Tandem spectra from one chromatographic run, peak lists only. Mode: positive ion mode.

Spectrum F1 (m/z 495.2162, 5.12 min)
70.0300 (2), 84.0504 (2), 86.0625 (2), 105.0034 (75), 106.0068 (8), 110.0448 (2), 129.0744 (4), 130.9754 (2), 136.0548 (3), 139.0504 (3), 154.9940 (2), 155.0551 (3), 167.0683 (2), 179.0837 (2), 195.0591 (3), 196.0735 (2), 211.0612 (11), 212.0623 (4), 327.1757 (1), 329.1903 (2), 331.1613 (2), 345.1920 (2), 373.1779 (8), 374.1843 (3), 383.0877 (2), 422.1441 (3), 439.1510 (19), 440.1529 (6), 478.2112 (5), 479.2126 (3), 493.3071 (3), 493.3398 (2), 495.2159 (100)

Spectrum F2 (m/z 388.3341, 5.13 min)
86.0278 (5), 110.0434 (4), 130.9741 (13), 176.9876 (6), 255.2174 (91), 256.2212 (16), 269.2333 (100), 270.2375 (22), 347.1937 (8), 388.3327 (12)

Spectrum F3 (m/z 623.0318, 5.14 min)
125.9637 (4), 247.9169 (4), 269.9230 (5), 274.9183 (4), 287.9344 (6), 289.9309 (8), 290.9142 (6), 291.9251 (6), 309.9380 (4), 311.9349 (4), 329.9482 (4), 331.9429 (14), 333.9381 (5), 349.9548 (4), 351.9500 (11), 353.9468 (5), 371.9605 (4), 373.9562 (6), 393.9626 (24), 395.9598 (4), 413.9699 (17), 415.9641 (16), 455.9814 (22), 457.9778 (8), 475.9887 (25), 477.9849 (43), 478.9853 (5), 540.0034 (100), 541.0050 (9), 558.0151 (33), 623.0313 (88)

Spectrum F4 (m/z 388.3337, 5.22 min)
70.0295 (3), 84.9260 (2), 88.0429 (2), 114.0620 (14), 132.0754 (85), 133.0101 (2), 133.0795 (8), 148.9902 (4), 150.0869 (7), 167.0014 (2), 176.9880 (3), 255.2173 (2), 283.2493 (100), 284.2508 (20), 388.3308 (12)

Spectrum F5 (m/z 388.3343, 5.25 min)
84.0465 (2), 88.0434 (8), 114.0620 (9), 130.9754 (4), 132.0755 (76), 133.0814 (5), 150.0860 (3), 176.9858 (2), 223.0418 (3), 226.0273 (2), 255.2157 (3), 283.2492 (100), 284.2548 (18), 388.3351 (12)

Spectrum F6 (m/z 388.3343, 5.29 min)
70.0309 (7), 84.0487 (3), 88.0443 (7), 110.0427 (3), 114.0624 (14), 130.9738 (5), 132.0755 (54), 133.0833 (3), 148.9865 (3), 149.0202 (8), 150.0861 (8), 151.0029 (3), 167.0308 (9), 169.0605 (3), 176.9877 (5), 207.0124 (10), 223.0440 (16), 224.0454 (3), 225.0245 (59), 226.0250 (4), 227.0117 (3), 281.0370 (6), 283.0168 (3), 283.2498 (100), 284.2522 (20), 284.9969 (3), 285.2564 (4), 299.0507 (15), 300.0495 (6), 301.0451 (3), 388.3339 (6)

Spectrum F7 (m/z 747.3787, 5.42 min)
195.0659 (4), 219.0903 (3), 263.1281 (2), 537.3018 (6), 730.3671 (3), 731.3751 (3), 747.3742 (100)

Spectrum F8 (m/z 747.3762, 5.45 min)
130.9739 (4), 195.0634 (4), 211.0656 (3), 353.1506 (4), 427.2307 (4), 536.2888 (4), 537.3098 (4), 568.2854 (7), 691.3168 (5), 747.3762 (100)

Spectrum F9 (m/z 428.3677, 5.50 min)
97.0719 (2), 107.0558 (2), 109.0717 (3), 147.0917 (1), 209.0577 (1), 309.2668 (100), 310.2712 (30), 311.2738 (3), 428.3654 (9)

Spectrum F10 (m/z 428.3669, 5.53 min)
95.0561 (3), 97.0691 (2), 99.0128 (2), 121.0758 (3), 130.9736 (2), 135.0921 (2), 155.0587 (2), 309.2660 (100), 310.2702 (27), 311.2748 (8), 428.3645 (8)

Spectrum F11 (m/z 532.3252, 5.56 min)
120.0515 (8), 142.0588 (10), 183.1284 (11), 226.1370 (8), 311.2811 (100), 312.2877 (27), 408.3391 (12), 437.1829 (11), 490.2429 (9), 529.3458 (10), 532.3246 (22)

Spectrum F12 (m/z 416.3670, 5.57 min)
95.0529 (2), 283.2495 (67), 284.2528 (15), 297.2657 (100), 298.2690 (29), 299.2744 (3), 416.3658 (8)

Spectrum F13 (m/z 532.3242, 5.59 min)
102.0598 (9), 263.1194 (6), 311.2821 (100), 312.2877 (30), 341.3062 (7), 408.3362 (12), 530.3637 (13), 532.3283 (17)

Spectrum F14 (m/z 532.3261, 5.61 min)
102.0612 (8), 129.0755 (10), 155.0583 (16), 311.2826 (100), 312.2884 (18), 363.1639 (13), 529.3565 (16), 532.3272 (24)

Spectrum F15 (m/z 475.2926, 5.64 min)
147.0911 (2), 174.9926 (2), 251.0311 (100), 252.0338 (13), 253.0344 (2), 269.0411 (2), 307.0960 (86), 308.1003 (16), 309.1002 (1), 325.1074 (2), 363.1631 (58), 364.1644 (15), 365.1675 (2), 381.1835 (2), 419.2273 (4), 473.3472 (1)

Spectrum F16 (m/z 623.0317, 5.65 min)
125.9640 (4), 245.9209 (4), 269.9234 (5), 287.9337 (5), 289.9305 (7), 290.9133 (5), 291.9249 (4), 309.9389 (4), 329.9478 (4), 331.9432 (12), 333.9371 (5), 349.9560 (4), 351.9505 (10), 352.9349 (4), 353.9458 (5), 373.9571 (5), 393.9630 (23), 395.9599 (4), 413.9695 (17), 415.9656 (15), 455.9824 (23), 457.9792 (7), 475.9892 (24), 477.9846 (38), 478.9813 (4), 540.0037 (100), 541.0074 (10), 558.0143 (33), 623.0316 (81)

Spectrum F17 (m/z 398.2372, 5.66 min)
97.0728 (5), 283.2489 (16), 395.1609 (6), 396.1573 (10), 396.2274 (5), 398.2365 (100)

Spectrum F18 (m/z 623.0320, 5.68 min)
125.9646 (5), 245.9205 (4), 248.9643 (4), 267.9267 (4), 269.9229 (5), 287.9340 (5), 289.9302 (10), 290.9146 (4), 291.9254 (5), 292.9095 (4), 311.9356 (5), 329.9472 (5), 331.9439 (15), 333.9390 (5), 349.9561 (4), 351.9505 (11), 353.9476 (6), 371.9594 (4), 373.9547 (5), 391.9663 (4), 393.9630 (26), 395.9589 (5), 413.9691 (19), 415.9651 (17), 455.9819 (23), 457.9781 (8), 475.9895 (27), 477.9851 (42), 478.9846 (4), 540.0032 (100), 541.0048 (10), 558.0142 (37), 559.0211 (4), 623.0319 (81)

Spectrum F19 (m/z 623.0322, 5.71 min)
125.9644 (4), 269.9219 (5), 274.9172 (4), 287.9347 (5), 289.9312 (9), 290.9152 (5), 291.9252 (5), 311.9377 (4), 329.9474 (5), 331.9435 (14), 333.9416 (5), 349.9534 (4), 351.9509 (10), 352.9348 (4), 353.9462 (5), 373.9557 (5), 393.9627 (25), 395.9602 (4), 413.9692 (15), 415.9656 (13), 455.9823 (23), 457.9781 (7), 475.9900 (26), 477.9846 (40), 478.9800 (4), 540.0036 (100), 541.0056 (10), 558.0145 (31), 623.0317 (80)

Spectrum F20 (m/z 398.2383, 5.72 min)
131.0542 (5), 283.2514 (7), 293.1220 (4), 398.2383 (100)

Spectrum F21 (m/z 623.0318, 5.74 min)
245.9219 (4), 269.9227 (5), 274.9188 (3), 287.9343 (5), 289.9296 (9), 290.9139 (5), 291.9251 (4), 309.9409 (3), 329.9476 (5), 331.9435 (14), 333.9390 (4), 351.9510 (10), 352.9381 (4), 353.9461 (5), 373.9550 (4), 393.9623 (25), 395.9602 (4), 411.9756 (3), 413.9697 (16), 415.9653 (14), 455.9821 (24), 457.9778 (7), 475.9895 (25), 477.9850 (39), 478.9856 (3), 540.0035 (100), 541.0056 (9), 558.0146 (33), 623.0316 (77)

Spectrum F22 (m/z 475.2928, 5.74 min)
147.0914 (3), 174.9908 (1), 251.0306 (100), 252.0357 (13), 253.0394 (2), 263.1292 (1), 269.0440 (2), 307.0973 (91), 308.1010 (21), 309.1022 (4), 311.2841 (3), 325.1087 (2), 363.1624 (63), 364.1655 (16), 365.1687 (3), 394.3268 (1), 419.2273 (4), 473.3434 (1)

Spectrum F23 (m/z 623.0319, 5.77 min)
269.9222 (5), 287.9358 (5), 289.9308 (7), 290.9138 (4), 291.9254 (4), 311.9349 (4), 329.9467 (7), 331.9433 (14), 333.9371 (4), 349.9544 (4), 351.9511 (11), 353.9456 (5), 391.9654 (4), 393.9625 (25), 395.9568 (6), 413.9705 (18), 415.9650 (17), 455.9825 (19), 457.9781 (6), 475.9892 (24), 477.9849 (39), 478.9794 (4), 540.0034 (100), 541.0065 (9), 558.0142 (34), 559.0181 (4), 623.0309 (84)

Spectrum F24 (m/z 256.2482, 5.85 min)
88.0458 (7), 102.0602 (19), 195.0905 (3), 256.2481 (100)

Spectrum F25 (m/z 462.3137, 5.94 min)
299.0483 (5), 350.1809 (13), 352.2043 (4), 462.3156 (100)

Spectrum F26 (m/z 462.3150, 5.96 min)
137.0704 (3), 299.0508 (6), 350.1828 (10), 351.1854 (4), 462.3134 (100)

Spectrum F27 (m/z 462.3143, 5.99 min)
265.0904 (5), 350.1801 (19), 459.2592 (5), 459.3526 (8), 462.3125 (100)

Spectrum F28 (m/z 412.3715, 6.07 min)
119.0577 (8), 311.2816 (100), 312.2873 (24), 412.3739 (12)

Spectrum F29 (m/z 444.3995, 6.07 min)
85.0668 (3), 311.2824 (100), 312.2861 (17), 313.2869 (7), 325.3013 (20), 326.3018 (7), 444.4013 (6)

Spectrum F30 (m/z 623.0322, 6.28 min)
125.9646 (5), 167.9797 (4), 245.9209 (5), 247.9158 (3), 267.9261 (4), 269.9250 (6), 287.9346 (5), 289.9302 (9), 290.9128 (5), 291.9259 (6), 309.9389 (4), 311.9357 (4), 329.9483 (4), 331.9438 (15), 333.9392 (5), 349.9549 (5), 351.9516 (11), 352.9353 (4), 353.9467 (6), 354.9334 (4), 373.9563 (5), 393.9633 (28), 395.9611 (5), 413.9698 (16), 415.9653 (15), 455.9825 (23), 457.9798 (6), 475.9891 (26), 477.9846 (41), 478.9789 (4), 540.0042 (100), 541.0057 (9), 558.0157 (33), 623.0312 (80)

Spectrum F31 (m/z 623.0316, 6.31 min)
125.9649 (4), 204.9548 (4), 269.9227 (6), 274.9180 (4), 287.9352 (5), 289.9309 (10), 290.9139 (6), 291.9250 (5), 309.9410 (3), 311.9376 (5), 329.9479 (5), 331.9428 (15), 333.9408 (3), 351.9507 (12), 353.9453 (6), 373.9550 (4), 391.9661 (4), 393.9630 (29), 395.9580 (4), 413.9704 (15), 415.9646 (13), 455.9821 (24), 457.9763 (7), 475.9878 (23), 477.9853 (39), 478.9798 (4), 540.0038 (100), 541.0054 (8), 558.0148 (31), 559.0195 (4), 623.0318 (75)

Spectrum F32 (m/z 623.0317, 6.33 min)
247.9154 (4), 269.9215 (5), 287.9337 (5), 289.9305 (8), 290.9140 (4), 291.9252 (5), 292.9114 (4), 311.9363 (4), 329.9456 (4), 331.9427 (14), 349.9547 (4), 351.9492 (10), 352.9344 (3), 353.9464 (5), 373.9552 (5), 391.9691 (3), 393.9632 (23), 395.9601 (4), 413.9709 (15), 415.9665 (15), 455.9825 (19), 457.9781 (7), 475.9893 (23), 477.9848 (38), 478.9853 (4), 540.0039 (100), 541.0052 (9), 558.0156 (36), 623.0320 (85)

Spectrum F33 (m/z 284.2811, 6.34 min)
88.0434 (13), 102.0591 (13), 116.0762 (7), 158.1320 (5), 240.2558 (5), 284.2821 (100)

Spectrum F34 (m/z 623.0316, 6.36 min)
125.9649 (3), 269.9229 (6), 274.9163 (4), 287.9333 (5), 289.9290 (8), 290.9134 (5), 291.9259 (4), 311.9366 (3), 329.9448 (5), 331.9424 (14), 333.9398 (4), 351.9519 (8), 353.9447 (6), 371.9591 (3), 373.9550 (4), 391.9673 (3), 393.9620 (24), 395.9586 (4), 411.9753 (4), 413.9699 (16), 415.9672 (14), 455.9824 (20), 457.9782 (7), 475.9893 (24), 477.9845 (35), 478.9823 (5), 494.0009 (4), 540.0038 (100), 541.0056 (7), 558.0142 (33), 559.0192 (3), 623.0312 (75)

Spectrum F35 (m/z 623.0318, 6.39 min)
125.9637 (5), 269.9240 (5), 274.9175 (4), 287.9342 (6), 289.9299 (9), 290.9147 (4), 291.9267 (5), 309.9393 (4), 311.9366 (5), 329.9483 (6), 331.9431 (16), 333.9393 (5), 349.9553 (5), 351.9506 (11), 353.9453 (5), 371.9622 (3), 373.9570 (5), 391.9690 (3), 393.9640 (27), 395.9597 (6), 413.9694 (17), 415.9655 (19), 455.9819 (24), 457.9797 (8), 475.9895 (25), 477.9855 (42), 478.9818 (5), 540.0035 (100), 541.0060 (10), 558.0151 (35), 623.0314 (84)

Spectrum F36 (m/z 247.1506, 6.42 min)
83.0268 (4), 103.0229 (4), 107.0307 (14), 120.0541 (11), 124.0594 (100), 125.0612 (11), 148.0628 (27), 154.0493 (6), 165.0900 (14)

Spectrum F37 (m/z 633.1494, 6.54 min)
131.0051 (4), 223.0449 (6), 301.0468 (6), 356.0584 (4), 357.0493 (5), 631.3920 (4), 631.4982 (3), 633.1513 (100)

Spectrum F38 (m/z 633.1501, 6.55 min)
73.0126 (2), 184.8706 (1), 223.0460 (2), 286.9949 (2), 300.0528 (2), 357.0561 (5), 361.0199 (2), 631.3124 (1), 631.4783 (2), 633.1493 (100)

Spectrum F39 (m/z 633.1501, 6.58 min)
223.0482 (2), 224.0475 (1), 225.0269 (2), 284.9961 (1), 286.9927 (1), 299.0504 (3), 300.0499 (2), 301.0443 (2), 301.0694 (1), 303.0080 (2), 329.2325 (3), 355.0603 (3), 356.0610 (4), 357.0598 (3), 358.0662 (2), 373.0888 (1), 375.0664 (2), 630.4836 (2), 631.4192 (3), 631.4805 (4), 633.1494 (100)

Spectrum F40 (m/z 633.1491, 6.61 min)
149.0667 (5), 329.2309 (5), 357.0561 (7), 573.4418 (5), 631.3872 (11), 631.4422 (12), 633.1487 (100)

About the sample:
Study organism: Skin microbe isolates
MS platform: impact HD
Setting: human skin isolate
Medium: TSB
Material: culture extract of skin isolate
Extract: SPE HLB, 100% MeOH elution
Title: Human Skin Microbiome Isolates
MassIVE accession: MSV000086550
